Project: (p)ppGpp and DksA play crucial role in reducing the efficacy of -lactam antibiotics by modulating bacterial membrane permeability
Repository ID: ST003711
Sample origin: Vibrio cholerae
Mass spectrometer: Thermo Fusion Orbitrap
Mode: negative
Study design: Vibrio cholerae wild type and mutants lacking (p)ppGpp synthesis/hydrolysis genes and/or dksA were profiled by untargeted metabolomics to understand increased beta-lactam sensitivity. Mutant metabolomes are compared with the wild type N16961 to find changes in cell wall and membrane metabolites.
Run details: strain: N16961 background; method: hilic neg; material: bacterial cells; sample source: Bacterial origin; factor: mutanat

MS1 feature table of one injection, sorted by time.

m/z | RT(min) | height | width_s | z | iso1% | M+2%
836.0668 | 3.59 | 4.9e3 | 11 | - | - | -
187.0976 | 3.62 | 4.8e4 | 16 | - | - | -
456.0791 | 3.62 | 1.3e4 | 14 | - | - | -
418.1232 | 3.62 | 1.2e4 | 16 | - | - | -
267.1144 | 3.62 | 1.1e4 | 12 | - | - | -
530.0115 | 3.62 | 7.7e3 | 16 | - | - | -
492.0556 | 3.62 | 6.9e3 | 16 | - | - | -
731.0043 | 3.62 | 6.3e3 | 30 | - | - | -
80.9747 | 3.62 | 5.7e3 | 51 | - | - | -
155.0462 | 3.62 | 5.6e3 | 18 | - | - | -
420.2506 | 3.62 | 5.1e3 | 25 | - | - | -
173.0567 | 3.65 | 1.6e4 | 16 | - | - | -
603.9624 | 3.65 | 8.8e3 | 18 | - | - | -
229.1559 | 3.65 | 8.7e3 | 14 | - | - | -
530.0295 | 3.65 | 6.5e3 | 14 | - | - | -
220.0828 | 3.65 | 5.8e3 | 12 | - | - | -
565.9883 | 3.68 | 1.6e4 | 19 | - | - | -
672.3579 | 3.68 | 7.1e3 | 16 | - | - | -
208.0477 | 3.68 | 6.4e3 | 27 | - | - | -
567.9853 | 3.71 | 1.4e4 | 18 | - | - | -
151.0390 | 3.71 | 1.1e4 | 32 | - | - | -
248.0192 | 3.71 | 1.0e4 | 30 | - | - | -
302.1722 | 3.71 | 9.9e3 | 21 | - | - | -
601.9650 | 3.71 | 9.5e3 | 21 | - | - | -
167.0209 | 3.71 | 7.8e3 | 21 | - | - | -
641.9181 | 3.71 | 6.6e3 | 14 | - | - | -
639.9212 | 3.71 | 6.5e3 | 14 | - | - | -
188.1009 | 3.71 | 5.3e3 | 12 | - | - | -
128.9594 | 3.74 | 5.7e4 | 135 | - | - | -
133.0154 | 3.74 | 4.1e4 | 14 | - | - | -
385.1004 | 3.74 | 3.0e4 | 14 | - | - | -
296.1002 | 3.74 | 2.5e4 | 37 | - | - | -
223.9748 | 3.74 | 2.3e4 | 19 | - | - | -
269.0548 | 3.74 | 1.7e4 | 19 | - | - | -
317.9102 | 3.74 | 1.6e4 | 18 | - | - | -
120.9276 | 3.74 | 1.3e4 | 46 | - | - | -
234.0036 | 3.74 | 1.3e4 | 25 | - | - | -
299.9046 | 3.74 | 1.3e4 | 16 | - | - | -
225.9720 | 3.74 | 8.7e3 | 16 | - | - | -
118.9693 | 3.74 | 8.6e3 | 27 | - | - | -
382.8864 | 3.74 | 7.2e3 | 105 | - | - | -
139.9754 | 3.74 | 7.0e3 | 124 | - | - | -
676.7075 | 3.74 | 6.6e3 | 11 | - | - | -
208.0008 | 3.74 | 5.5e3 | 12 | - | - | -
214.9600 | 3.74 | 5.4e3 | 16 | - | - | -
712.6667 | 3.74 | 5.3e3 | 7 | - | - | -
139.0229 | 3.77 | 2.9e4 | 192 | - | - | -
423.0563 | 3.77 | 1.7e4 | 12 | - | - | -
319.9073 | 3.77 | 1.3e4 | 18 | - | - | -
259.9516 | 3.77 | 1.2e4 | 18 | - | - | -
496.9891 | 3.77 | 1.1e4 | 11 | - | - | -
337.8785 | 3.77 | 1.0e4 | 21 | - | - | -
181.0479 | 3.77 | 9.5e3 | 30 | - | - | -
484.5568 | 3.77 | 8.1e3 | 11 | - | - | -
392.6530 | 3.77 | 6.8e3 | 11 | - | - | -
116.0797 | 3.77 | 6.7e3 | 138 | - | - | -
243.9775 | 3.77 | 6.4e3 | 12 | - | - | -
302.7462 | 3.77 | 5.9e3 | 7 | - | - | -
375.2485 | 3.77 | 5.3e3 | 55 | - | - | -
307.9362 | 3.77 | 5.2e3 | 14 | - | - | -
416.8474 | 3.77 | 5.0e3 | 11 | - | - | -
690.3807 | 3.77 | 5.0e3 | 7 | - | - | -
111.0086 | 3.77 | 4.9e3 | 25 | - | - | -
186.0188 | 3.80 | 3.7e4 | 19 | - | - | -
333.8841 | 3.80 | 2.6e4 | 16 | - | - | -
335.8813 | 3.80 | 2.5e4 | 18 | - | - | -
297.9075 | 3.80 | 1.9e4 | 14 | - | - | -
188.0158 | 3.80 | 1.3e4 | 16 | - | - | -
336.1587 | 3.80 | 7.5e3 | 11 | - | - | -
464.5882 | 3.80 | 7.3e3 | 7 | - | - | -
281.9335 | 3.80 | 7.0e3 | 11 | - | - | -
285.7834 | 3.80 | 6.5e3 | 44 | - | - | -
124.0402 | 3.80 | 6.5e3 | 177 | - | - | -
466.5856 | 3.80 | 6.4e3 | 7 | - | - | -
154.0369 | 3.80 | 5.5e3 | 28 | - | - | -
164.8394 | 3.80 | 5.3e3 | 11 | - | - | -
372.2142 | 3.83 | 8.6e3 | 30 | - | - | -
261.9486 | 3.83 | 7.7e3 | 11 | - | - | -
332.0769 | 3.83 | 6.5e3 | 11 | - | - | -
193.0718 | 3.83 | 6.1e3 | 28 | - | - | -
235.9186 | 3.86 | 1.1e4 | 28 | - | - | -
306.0249 | 3.86 | 9.9e3 | 12 | - | - | -
324.8405 | 3.86 | 9.1e3 | 23 | - | - | -
344.1829 | 3.86 | 6.8e3 | 44 | - | - | -
288.1568 | 3.86 | 6.6e3 | 12 | - | - | -
456.6978 | 3.86 | 6.4e3 | 23 | - | - | -
408.9465 | 3.86 | 6.0e3 | 80 | - | - | -
417.9315 | 3.86 | 5.7e3 | 9 | - | - | -
343.7420 | 3.86 | 5.2e3 | 9 | - | - | -
199.8050 | 3.89 | 4.5e4 | 27 | - | - | -
279.8580 | 3.89 | 4.1e4 | 19 | - | - | -
304.8377 | 3.89 | 3.8e4 | 27 | - | - | -
201.9969 | 3.89 | 3.6e4 | 28 | - | - | -
133.0155 | 3.89 | 3.4e4 | 7 | - | - | -
176.9749 | 3.89 | 2.6e4 | 25 | - | - | -
117.0040 | 3.89 | 2.4e4 | 18 | - | - | -
212.9339 | 3.89 | 2.1e4 | 23 | - | - | -
214.9964 | 3.89 | 1.7e4 | 18 | - | - | -
117.0320 | 3.89 | 1.6e4 | 19 | - | - | -
211.0014 | 3.89 | 1.5e4 | 9 | - | - | -
